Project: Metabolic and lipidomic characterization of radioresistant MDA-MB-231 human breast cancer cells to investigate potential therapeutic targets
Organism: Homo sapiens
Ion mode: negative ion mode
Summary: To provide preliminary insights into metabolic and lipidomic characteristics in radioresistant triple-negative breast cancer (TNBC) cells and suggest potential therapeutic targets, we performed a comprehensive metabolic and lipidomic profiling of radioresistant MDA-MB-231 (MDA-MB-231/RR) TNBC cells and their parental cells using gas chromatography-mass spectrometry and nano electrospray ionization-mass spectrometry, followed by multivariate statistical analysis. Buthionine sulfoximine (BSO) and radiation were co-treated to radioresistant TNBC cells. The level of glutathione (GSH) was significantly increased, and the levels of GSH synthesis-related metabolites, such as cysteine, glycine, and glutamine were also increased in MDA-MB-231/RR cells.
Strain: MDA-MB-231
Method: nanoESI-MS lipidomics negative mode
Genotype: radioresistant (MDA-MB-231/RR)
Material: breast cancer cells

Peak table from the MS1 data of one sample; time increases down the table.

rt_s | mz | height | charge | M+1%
86 | 551.2 | 3.7e3 | - | -
86 | 1086.9 | 3.4e3 | - | -
86 | 1070.4 | 3.1e3 | 1 | 54
86 | 1090.1 | 3.1e3 | - | -
87 | 761.3 | 6.5e3 | - | -
87 | 567.1 | 6.1e3 | - | -
87 | 538.7 | 5.0e3 | - | -
87 | 599.9 | 4.6e3 | - | -
87 | 626.1 | 3.8e3 | - | -
87 | 784.5 | 3.7e3 | - | -
87 | 722.3 | 3.7e3 | - | -
87 | 861.6 | 3.5e3 | 1 | 87
87 | 538.0 | 5.1e3 | - | -
87 | 1066.9 | 3.8e3 | - | -
87 | 575.6 | 3.6e3 | - | -
87 | 1086.5 | 3.4e3 | - | -
87 | 634.7 | 3.2e3 | - | -
87 | 568.1 | 7.0e3 | 1 | 56
87 | 592.2 | 6.8e3 | - | -
87 | 809.3 | 5.3e3 | - | -
87 | 509.1 | 4.7e3 | - | -
87 | 863.7 | 4.6e3 | - | -
87 | 832.5 | 3.7e3 | - | -
87 | 836.1 | 3.6e3 | - | -
87 | 556.4 | 3.5e3 | - | -
87 | 640.7 | 3.3e3 | - | -
87 | 1040.4 | 3.7e3 | - | -
87 | 762.8 | 3.3e3 | 1 | 60
87 | 559.0 | 7.5e3 | - | -
87 | 578.1 | 7.2e3 | - | -
87 | 748.5 | 7.1e3 | 1 | 46
87 | 615.5 | 6.9e3 | - | -
87 | 776.6 | 4.0e3 | 1 | 59
87 | 551.5 | 3.2e3 | - | -
87 | 1060.7 | 3.2e3 | - | -
87 | 789.5 | 6.6e3 | - | -
87 | 633.0 | 4.3e3 | - | -
87 | 626.1 | 3.8e3 | - | -
87 | 764.5 | 3.6e3 | - | -
87 | 598.7 | 3.4e3 | - | -
87 | 533.6 | 3.2e3 | - | -
87 | 559.2 | 6.2e3 | - | -
87 | 1067.7 | 4.4e3 | - | -
87 | 642.1 | 4.2e3 | - | -
87 | 863.6 | 4.1e3 | - | -
87 | 844.5 | 3.3e3 | - | -
87 | 636.6 | 3.3e3 | - | -
87 | 716.6 | 3.1e3 | - | -
87 | 750.5 | 4.2e3 | - | -
87 | 599.2 | 3.4e3 | - | -
87 | 1013.3 | 3.1e3 | 1 | 85
88 | 595.8 | 6.6e3 | - | -
88 | 722.5 | 5.2e3 | - | -
88 | 766.5 | 4.2e3 | - | -
88 | 774.7 | 3.8e3 | - | -
88 | 783.7 | 3.7e3 | - | -
88 | 623.1 | 3.2e3 | - | -
88 | 820.4 | 3.1e3 | - | -
88 | 1056.3 | 3.1e3 | 1 | 90
88 | 887.6 | 7.0e3 | 1 | 33
88 | 792.4 | 3.7e3 | - | -
88 | 1088.4 | 3.4e3 | - | -
88 | 792.5 | 3.2e3 | - | -
88 | 648.2 | 3.1e3 | - | -
88 | 567.9 | 6.4e3 | 1 | 47
88 | 579.9 | 4.8e3 | - | -
88 | 567.7 | 4.6e3 | - | -
88 | 593.1 | 4.5e3 | - | -
88 | 635.0 | 3.3e3 | - | -
88 | 536.4 | 7.3e3 | - | -
88 | 617.3 | 4.6e3 | - | -
88 | 887.8 | 4.1e3 | - | -
88 | 639.8 | 3.9e3 | - | -
88 | 833.0 | 3.5e3 | - | -
88 | 1061.5 | 3.2e3 | - | -
88 | 804.8 | 3.2e3 | - | -
88 | 1046.4 | 3.2e3 | - | -
88 | 835.6 | 5.0e3 | - | -
88 | 886.5 | 6.3e3 | - | -
88 | 592.4 | 5.5e3 | - | -
88 | 577.6 | 4.8e3 | - | -
88 | 1063.0 | 3.4e3 | - | -
88 | 832.3 | 3.4e3 | - | -
88 | 595.1 | 7.0e3 | - | -
88 | 550.0 | 5.4e3 | - | -
88 | 556.7 | 4.8e3 | - | -
88 | 642.0 | 4.4e3 | - | -
88 | 618.1 | 4.1e3 | - | -
88 | 721.6 | 3.1e3 | - | -
88 | 583.2 | 7.3e3 | - | -
88 | 539.3 | 5.3e3 | - | -
88 | 1040.6 | 4.4e3 | - | -
88 | 833.6 | 4.2e3 | - | -
88 | 818.1 | 4.1e3 | - | -
88 | 985.5 | 3.0e3 | - | -
88 | 723.5 | 3.0e3 | - | -
89 | 578.3 | 7.1e3 | 1 | 56
89 | 582.9 | 6.8e3 | - | -
89 | 719.6 | 5.9e3 | 1 | 46
89 | 591.1 | 5.1e3 | - | -
89 | 783.9 | 4.6e3 | - | -
89 | 758.9 | 4.2e3 | - | -
89 | 1062.5 | 3.6e3 | - | -
89 | 622.1 | 3.2e3 | - | -
89 | 864.7 | 3.2e3 | 1 | 78
89 | 806.7 | 5.9e3 | - | -
89 | 613.0 | 5.6e3 | - | -
89 | 864.6 | 4.3e3 | 1 | 57
89 | 746.7 | 4.1e3 | - | -
89 | 693.5 | 3.5e3 | - | -
89 | 641.1 | 3.1e3 | - | -
89 | 789.4 | 7.4e3 | - | -
89 | 1065.7 | 3.7e3 | - | -
89 | 404.2 | 3.3e3 | - | -
89 | 539.0 | 5.8e3 | - | -
89 | 606.5 | 5.4e3 | - | -
89 | 509.1 | 4.6e3 | - | -
89 | 581.2 | 4.4e3 | - | -
89 | 861.6 | 3.1e3 | - | -
89 | 562.4 | 7.0e3 | - | -
89 | 606.8 | 6.5e3 | - | -
89 | 640.1 | 4.6e3 | - | -
89 | 617.3 | 3.2e3 | - | -
89 | 549.3 | 3.2e3 | - | -
89 | 762.4 | 3.8e3 | - | -
89 | 1087.0 | 3.3e3 | - | -
90 | 588.0 | 5.1e3 | - | -
90 | 775.5 | 4.9e3 | - | -
90 | 721.5 | 4.4e3 | - | -
90 | 1068.6 | 4.1e3 | - | -
90 | 744.5 | 3.4e3 | - | -
90 | 777.4 | 3.4e3 | - | -
90 | 1060.3 | 3.2e3 | - | -
90 | 535.9 | 5.9e3 | - | -
90 | 628.2 | 4.2e3 | 1 | 57
90 | 630.9 | 4.2e3 | - | -
90 | 1063.6 | 4.2e3 | - | -
90 | 1066.2 | 4.1e3 | - | -
90 | 750.5 | 3.8e3 | 1 | 74
90 | 816.4 | 3.5e3 | - | -
90 | 748.6 | 6.5e3 | - | -
90 | 790.4 | 6.1e3 | - | -
90 | 579.1 | 4.7e3 | - | -
90 | 789.9 | 4.0e3 | - | -
90 | 719.7 | 3.9e3 | - | -
90 | 591.0 | 3.8e3 | - | -
90 | 883.6 | 3.3e3 | - | -
90 | 746.5 | 3.0e3 | - | -
90 | 582.3 | 6.4e3 | - | -
90 | 558.2 | 5.8e3 | - | -
90 | 757.8 | 5.4e3 | - | -
90 | 632.3 | 4.7e3 | - | -
90 | 549.0 | 3.6e3 | - | -
90 | 745.5 | 3.5e3 | - | -
90 | 576.0 | 4.9e3 | - | -
90 | 1014.8 | 3.2e3 | - | -
90 | 1025.8 | 3.1e3 | - | -
90 | 835.6 | 5.5e3 | - | -
90 | 818.7 | 4.6e3 | - | -
90 | 567.4 | 4.3e3 | - | -
90 | 835.2 | 3.6e3 | - | -
90 | 811.0 | 3.2e3 | - | -
90 | 791.3 | 3.1e3 | - | -
90 | 886.6 | 7.1e3 | - | -
90 | 593.3 | 4.3e3 | - | -
90 | 561.6 | 6.4e3 | - | -
90 | 614.0 | 5.6e3 | - | -
90 | 784.1 | 5.2e3 | - | -
90 | 1041.5 | 4.8e3 | 1 | 71
90 | 592.9 | 4.3e3 | - | -
90 | 804.8 | 3.3e3 | - | -
90 | 804.5 | 3.2e3 | - | -
91 | 560.7 | 4.4e3 | - | -
91 | 836.3 | 4.1e3 | 1 | 71
91 | 580.8 | 3.5e3 | - | -
91 | 1038.8 | 3.2e3 | - | -
91 | 637.3 | 3.1e3 | - | -
91 | 590.1 | 5.7e3 | - | -
91 | 600.0 | 4.8e3 | - | -
91 | 805.7 | 4.5e3 | - | -
91 | 774.4 | 4.1e3 | - | -
91 | 1064.9 | 3.8e3 | - | -
91 | 615.0 | 3.7e3 | - | -
91 | 816.4 | 3.1e3 | - | -
91 | 887.6 | 6.2e3 | - | -
91 | 750.6 | 4.9e3 | - | -
91 | 759.2 | 4.7e3 | - | -
91 | 639.9 | 4.3e3 | - | -
91 | 1030.5 | 3.4e3 | - | -
91 | 580.2 | 5.7e3 | - | -
91 | 580.2 | 5.6e3 | - | -
91 | 758.2 | 5.1e3 | - | -
91 | 887.9 | 4.6e3 | - | -
91 | 1066.6 | 4.5e3 | - | -
91 | 721.5 | 3.8e3 | - | -
91 | 1060.6 | 3.8e3 | - | -
91 | 722.5 | 3.6e3 | - | -
91 | 641.0 | 3.6e3 | - | -
91 | 635.1 | 3.5e3 | - | -
91 | 1029.9 | 3.2e3 | - | -
